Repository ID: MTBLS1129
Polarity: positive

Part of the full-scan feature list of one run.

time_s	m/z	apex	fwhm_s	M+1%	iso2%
142	608.300	3.6e3	3	-	-
143	543.259	9.8e3	2	67	-
143	577.261	9.2e3	2	30	-
143	441.331	7.5e3	2	29	-
143	257.975	5.8e3	3	-	-
143	352.204	5.0e3	2	-	-
143	628.313	4.5e3	3	-	-
143	375.157	3.7e3	2	-	-
143	297.171	3.6e3	2	-	-
143	255.010	3.1e3	11	-	-
143	173.928	3.1e3	88	-	-
143	114.091	1.6e4	2	-	-
143	470.548	5.3e3	1	-	-
143	231.904	4.9e3	14	-	-
143	322.147	4.3e3	2	-	-
143	405.212	4.2e3	2	-	-
143	221.172	6.2e3	3	-	-
143	579.975	6.1e3	2	93	-
143	298.040	5.4e3	9	-	-
143	704.295	4.5e3	2	59	-
143	435.236	1.4e4	2	38	-
143	435.484	1.2e4	2	-	-
143	438.255	1.0e4	2	41	-
143	292.505	8.0e3	2	43	-
143	218.151	7.0e3	72	15	-
143	351.728	6.9e3	2	-	-
143	378.874	6.2e3	3	49	-
143	371.627	6.0e3	2	-	-
143	534.290	5.9e3	2	81	-
143	540.943	5.3e3	2	85	-
143	400.970	4.1e3	2	57	-
143	605.285	3.3e3	3	54	-
144	548.628	1.9e4	2	75	-
144	326.175	7.8e3	2	36	-
144	406.885	6.8e3	2	75	-
144	450.744	5.8e3	2	-	-
144	257.979	5.7e3	3	-	-
144	129.978	4.0e3	270	-	-
144	492.576	6.4e3	2	81	-
144	609.818	4.2e3	2	60	-
144	255.945	1.3e4	3	-	-
144	431.193	3.4e3	3	-	-
144	394.586	3.3e3	2	-	-
145	488.728	1.9e4	2	50	-
145	504.992	6.3e3	2	-	-
145	338.803	5.7e3	2	-	-
145	277.117	4.0e3	2	-	-
145	479.276	1.6e4	2	48	-
145	261.143	8.0e3	2	-	-
145	453.725	7.1e3	2	55	-
145	351.630	4.4e3	1	-	-
145	437.569	4.3e3	2	-	-
145	425.561	3.9e3	2	-	-
145	619.304	3.9e3	2	-	-
145	317.216	3.9e3	3	-	-
145	505.654	3.4e3	3	-	-
145	332.504	3.4e3	2	44	-
145	664.309	3.3e3	2	-	-
145	389.543	3.2e3	2	-	-
145	442.559	1.1e4	2	79	-
145	372.546	4.9e3	2	65	-
145	558.041	4.2e3	3	-	-
145	425.901	3.2e3	2	-	-
146	676.336	1.0e4	2	41	-
146	676.085	8.0e3	2	97	-
146	295.481	6.7e3	2	-	-
146	341.204	6.2e3	2	-	-
146	558.290	5.7e3	3	37	-
146	442.719	5.1e3	2	-	-
146	350.207	4.2e3	3	-	-
146	685.824	3.3e3	2	-	-
146	696.348	1.7e4	2	67	-
146	477.219	1.4e4	2	69	-
146	285.691	1.0e4	3	33	-
146	511.254	1.0e4	2	78	-
146	283.502	7.3e3	2	-	-
146	558.032	4.3e3	3	84	-
146	715.317	3.5e3	2	66	-
146	358.417	3.4e3	2	-	-
146	300.201	3.2e3	2	-	-
146	472.234	3.1e3	2	-	-
146	713.370	1.1e4	2	65	-
146	488.565	9.7e3	2	77	-
146	366.677	9.3e3	2	-	-
146	366.927	6.7e3	2	-	-
146	533.866	5.3e3	2	-	-
146	667.079	4.5e3	2	-	-
146	321.129	4.3e3	2	-	-
146	533.666	3.5e3	2	-	-
146	284.178	3.2e3	2	-	-
147	339.201	1.4e4	2	51	-
147	508.301	5.5e3	2	56	-
147	534.065	3.5e3	2	-	-
147	288.162	3.1e3	1	-	-
147	586.291	7.2e3	3	42	-
147	155.153	6.1e3	2	-	-
147	619.260	4.2e3	2	70	-
147	504.937	3.6e3	2	-	-
147	457.743	3.5e3	2	-	-
147	359.228	7.4e3	2	-	-
147	435.760	6.1e3	3	58	-
147	664.993	5.3e3	3	-	-
147	526.933	5.2e3	2	104	-
147	664.832	4.6e3	3	96	-
147	646.352	3.8e3	2	-	-
147	453.207	3.5e3	2	-	-
148	459.216	1.9e4	1	-	-
148	353.652	1.3e4	1	36	-
148	480.279	1.0e4	2	70	-
148	452.547	1.0e4	2	87	-
148	471.865	9.9e3	2	-	-
148	452.231	9.3e3	2	51	-
148	459.550	7.2e3	1	-	-
148	526.939	5.8e3	3	93	-
148	626.791	5.8e3	2	-	-
148	257.975	5.6e3	9	-	-
148	465.870	4.8e3	1	-	-
148	553.254	4.6e3	3	-	-
148	316.185	4.1e3	3	-	-
148	725.263	3.5e3	1	66	-
148	403.886	3.1e3	2	-	-
148	648.768	3.1e3	2	77	-
148	401.896	8.4e3	2	69	-
148	118.122	5.8e3	8	-	-
148	554.549	3.5e3	2	63	-
148	602.339	3.4e3	2	-	-
148	430.844	3.3e3	2	88	-
148	302.187	6.4e3	2	35	-
148	395.738	6.3e3	2	-	-
148	319.132	4.9e3	2	-	-
148	455.747	4.2e3	2	-	-
148	455.999	3.8e3	2	-	-
148	396.234	3.6e3	3	-	-
148	341.116	3.6e3	2	-	-
149	464.271	1.4e4	2	42	-
149	474.231	1.2e4	1	59	-
149	637.839	1.0e4	2	58	-
149	506.517	1.0e4	2	31	-
149	506.268	9.6e3	2	66	-
149	473.901	6.2e3	3	43	-
149	356.176	5.5e3	3	-	-
149	405.417	4.8e3	3	-	-
149	405.219	4.0e3	3	-	-
149	646.848	3.8e3	2	75	-
149	596.325	3.5e3	2	61	-
149	449.864	3.4e3	2	80	-
149	674.686	3.1e3	2	101	-
149	471.569	1.6e4	2	-	-
149	353.927	1.2e4	2	-	-
149	355.928	9.0e3	4	33	-
149	691.370	8.8e3	2	74	-
149	706.344	7.5e3	2	-	-
149	483.884	6.8e3	2	73	-
149	356.182	5.8e3	2	-	-
149	486.255	5.5e3	2	-	-
149	491.623	4.9e3	2	-	-
149	725.319	3.2e3	1	-	-
149	698.862	3.1e3	1	-	-
149	554.807	1.5e4	2	48	-
149	301.119	6.9e3	4	-	-
149	384.772	6.5e3	2	56	-
149	477.561	5.8e3	2	64	-
149	475.257	4.2e3	2	61	-
149	468.566	3.2e3	2	84	-
149	382.857	6.2e3	2	61	-
149	573.781	3.7e3	2	-	-
149	364.210	3.1e3	2	-	-
149	411.229	3.1e3	2	-	-
150	490.781	1.2e4	2	78	-
150	760.881	9.9e3	3	78	-
150	174.021	8.9e3	2	-	-
150	327.522	6.9e3	2	-	-
150	520.240	1.3e4	3	88	-
150	398.685	9.3e3	2	42	-
150	779.857	4.3e3	2	86	-
150	499.297	3.5e3	2	-	-
150	390.695	3.3e3	2	-	-
150	417.230	7.1e3	1	-	-
150	465.238	3.5e3	2	-	-
150	365.728	3.2e3	1	-	-
151	445.237	1.9e4	3	74	-
151	586.825	1.8e4	2	62	-
151	404.205	8.0e3	2	80	-
151	423.735	6.5e3	3	-	-
151	423.485	5.6e3	2	55	-
151	667.355	4.5e3	2	-	-
151	469.006	4.3e3	2	-	-
151	303.405	4.1e3	2	-	-
151	388.223	4.0e3	2	-	-
151	375.410	3.9e3	2	-	-
151	188.070	3.5e3	2	-	-
151	198.940	1.9e4	1	-	-
151	318.877	1.3e4	2	-	-
151	280.097	1.0e4	2	-	-
151	273.955	8.6e3	15	-	-
151	605.800	8.1e3	1	-	-
151	120.080	6.4e3	1	-	-
151	606.794	5.4e3	2	-	-
151	216.950	3.3e3	14	-	-
151	653.303	1.3e4	2	70	-
151	585.374	9.9e3	2	30	-
151	352.205	9.6e3	1	30	-
151	448.521	6.1e3	2	76	-
151	373.206	6.1e3	2	-	-
151	293.192	3.3e3	2	-	-
152	489.688	1.2e4	2	-	-
152	470.714	1.2e4	3	62	-
152	402.167	6.3e3	2	-	-
152	481.700	5.1e3	2	-	-
152	486.510	5.0e3	2	53	-
152	486.764	5.0e3	3	-	-
152	231.907	4.9e3	3	-	-
152	940.418	4.0e3	2	-	-
152	528.772	3.4e3	2	-	-
152	517.911	9.2e3	2	79	-
152	535.882	8.6e3	2	75	-
152	279.092	8.0e3	43	-	-
152	402.416	5.5e3	2	-	-
152	784.847	5.4e3	2	-	-
152	488.283	5.0e3	3	-	-
152	776.359	4.4e3	2	93	-
152	388.932	4.4e3	2	-	-
152	388.680	4.3e3	2	-	-
152	504.881	4.2e3	2	-	-
152	617.322	4.1e3	2	-	-
152	490.543	4.0e3	2	-	-
152	393.428	3.9e3	2	-	-
152	530.555	3.8e3	2	114	-
152	195.087	1.7e4	2	-	-
152	361.196	1.5e4	2	42	-
152	737.841	8.5e3	2	33	-
152	435.194	6.7e3	2	46	-
152	473.490	5.8e3	2	60	-
152	351.886	5.4e3	2	-	-
152	473.742	5.2e3	4	32	-
152	327.461	3.8e3	3	-	-
152	527.324	3.7e3	2	57	-
152	462.163	3.2e3	2	-	-
153	594.805	9.1e3	2	78	-
153	784.355	8.6e3	2	45	-
153	490.678	7.3e3	2	55	-
153	504.679	5.3e3	2	-	-
153	471.710	5.2e3	3	-	-
153	409.523	4.7e3	2	75	-
153	598.265	4.7e3	2	-	-
153	327.455	4.5e3	2	-	-
153	371.224	4.1e3	2	-	-
153	755.561	3.6e3	2	-	-
153	709.334	3.4e3	2	86	-
153	588.776	1.3e4	2	44	-
153	588.528	1.2e4	2	83	-
153	413.232	6.6e3	2	60	-
153	784.699	5.9e3	2	-	-
153	619.343	5.3e3	2	-	-
153	482.248	4.6e3	2	-	-
153	598.014	4.6e3	2	-	-
153	364.149	4.5e3	1	-	-
153	689.345	4.0e3	2	-	-
153	785.032	3.8e3	2	102	-
153	428.867	3.6e3	2	-	-
153	598.508	3.4e3	2	-	-
153	416.219	1.3e4	2	65	-
153	623.828	6.0e3	2	-	-
153	552.266	6.0e3	2	-	-
153	442.007	4.2e3	3	-	-
153	442.213	3.3e3	2	-	-
153	619.837	3.3e3	2	-	-
153	441.811	3.3e3	2	-	-
154	374.206	6.7e3	2	38	-
154	315.712	4.4e3	2	-	-
154	518.920	4.0e3	2	84	-
154	424.901	1.1e4	1	-	-
154	272.936	7.1e3	4	-	-
154	347.549	5.1e3	2	45	-
154	520.315	3.4e3	2	68	-
154	392.183	5.8e3	2	-	-
154	455.861	5.8e3	2	-	-
154	553.288	5.4e3	2	79	-
154	547.765	3.3e3	2	65	-
155	463.909	1.0e4	2	79	-
155	455.663	9.4e3	2	-	-
155	569.332	7.8e3	2	-	-
155	455.462	7.6e3	2	-	-
155	569.080	5.8e3	2	80	-
155	491.750	3.3e3	2	65	-
155	546.777	3.2e3	2	-	-
155	432.210	3.1e3	2	-	-
155	386.746	7.5e3	2	41	-
155	273.955	6.7e3	18	-	-
155	465.253	6.0e3	2	-	-
155	417.825	5.5e3	2	-	-
155	522.030	5.4e3	2	-	-
155	417.624	5.2e3	2	-	-
155	332.657	5.1e3	2	39	-
155	521.782	4.8e3	2	-	-
155	236.073	3.8e3	2	-	-
155	418.027	3.3e3	2	-	-
155	372.499	1.1e4	2	45	-
155	559.356	7.7e3	2	-	-
155	239.966	6.8e3	22	23	-
155	257.979	5.3e3	4	-	-
155	625.320	4.2e3	2	-	-
155	461.270	4.1e3	2	-	-
155	504.754	3.2e3	2	-	-
155	514.082	3.1e3	2	-	-
156	429.252	1.4e4	2	46	-
156	429.500	1.3e4	2	-	-
156	416.892	7.4e3	2	-	-
156	385.147	7.4e3	2	-	-
156	471.756	6.7e3	1	53	-
156	363.164	6.4e3	2	-	-
156	246.170	6.1e3	3	-	-
156	118.122	5.4e3	5	-	-
156	484.742	5.4e3	2	48	-
156	558.245	4.9e3	2	-	-
156	484.993	4.7e3	2	-	-
156	695.366	4.4e3	3	-	-
156	571.997	3.9e3	2	101	-
156	590.339	3.8e3	1	-	-
156	554.289	9.0e3	2	-	-
156	389.184	4.7e3	2	-	-
156	408.240	4.1e3	2	-	-
156	695.636	4.1e3	2	-	-
156	555.265	3.1e3	2	-	-
156	993.701	1.7e4	3	-	-
156	494.279	9.6e3	2	-	-
156	494.028	8.6e3	2	71	-
156	273.951	6.5e3	3	-	-
156	591.773	5.7e3	2	-	-
156	514.603	5.6e3	3	82	-
156	556.707	5.2e3	2	-	-
156	430.753	5.0e3	2	-	-
156	231.910	4.6e3	3	-	-
156	296.390	4.5e3	2	-	-
156	541.754	3.1e3	4	90	-
156	993.503	1.9e4	2	-	-
156	827.756	1.8e4	3	-	-
156	993.711	1.8e4	3	-	-
156	993.905	1.6e4	2	-	-
156	828.758	1.6e4	2	-	-
156	834.411	1.4e4	2	78	-
156	993.311	1.4e4	2	32	-
156	710.646	1.2e4	3	-	-
156	715.500	1.0e4	3	-	-
156	994.108	8.9e3	2	-	-
156	621.821	8.8e3	2	-	-
156	621.072	7.9e3	3	-	-
156	715.218	7.5e3	2	-	-
156	452.729	7.4e3	3	22	-
156	993.103	5.7e3	2	-	-
156	480.602	5.5e3	2	-	-
156	715.794	5.1e3	2	-	-
156	695.075	4.8e3	2	-	-
156	663.791	4.6e3	2	-	-
156	378.223	4.3e3	2	41	-
156	834.078	4.1e3	2	-	-
156	456.237	4.1e3	1	-	-
156	443.200	4.0e3	3	-	-
156	840.736	4.0e3	2	52	-
156	694.789	3.9e3	2	-	-
156	556.514	3.5e3	2	-	-
156	840.570	3.2e3	1	-	-
156	715.929	3.1e3	1	-	-
156	695.219	3.1e3	2	-	-
157	715.355	1.2e4	3	-	-
157	834.253	1.1e4	3	141	-
157	460.837	7.9e3	2	-	-
157	715.648	7.3e3	2	-	-
157	516.287	6.0e3	2	-	-
157	542.005	5.3e3	3	-	-
157	831.756	3.9e3	2	51	-
157	621.949	3.6e3	2	-	-
157	336.395	3.5e3	2	-	-
157	671.781	9.1e3	2	74	-
157	502.261	4.9e3	3	-	-
157	543.257	3.6e3	2	-	-
157	512.901	3.6e3	2	106	-
157	422.739	3.6e3	2	-	-
157	492.520	1.9e4	2	61	-
157	590.258	1.9e4	2	26	-
157	538.756	1.8e4	2	38	-
157	605.334	1.5e4	2	56	-
157	403.892	1.3e4	2	59	-
157	323.821	1.2e4	2	-	-
157	656.353	9.9e3	2	100	-
157	314.605	8.7e3	2	29	-
157	416.542	5.9e3	2	-	-
157	485.228	5.8e3	2	-	-
157	546.933	4.9e3	2	107	-
157	493.271	4.6e3	1	-	-
157	397.886	4.5e3	3	79	-
157	502.006	4.4e3	2	57	-
157	580.306	3.9e3	3	92	-
157	401.688	3.9e3	3	-	-
157	352.844	3.2e3	1	-	-
157	268.633	3.1e3	2	-	-
158	664.368	1.8e4	2	113	-
158	383.898	1.6e4	2	60	-
158	575.340	1.1e4	2	64	-
158	618.789	9.4e3	2	57	-
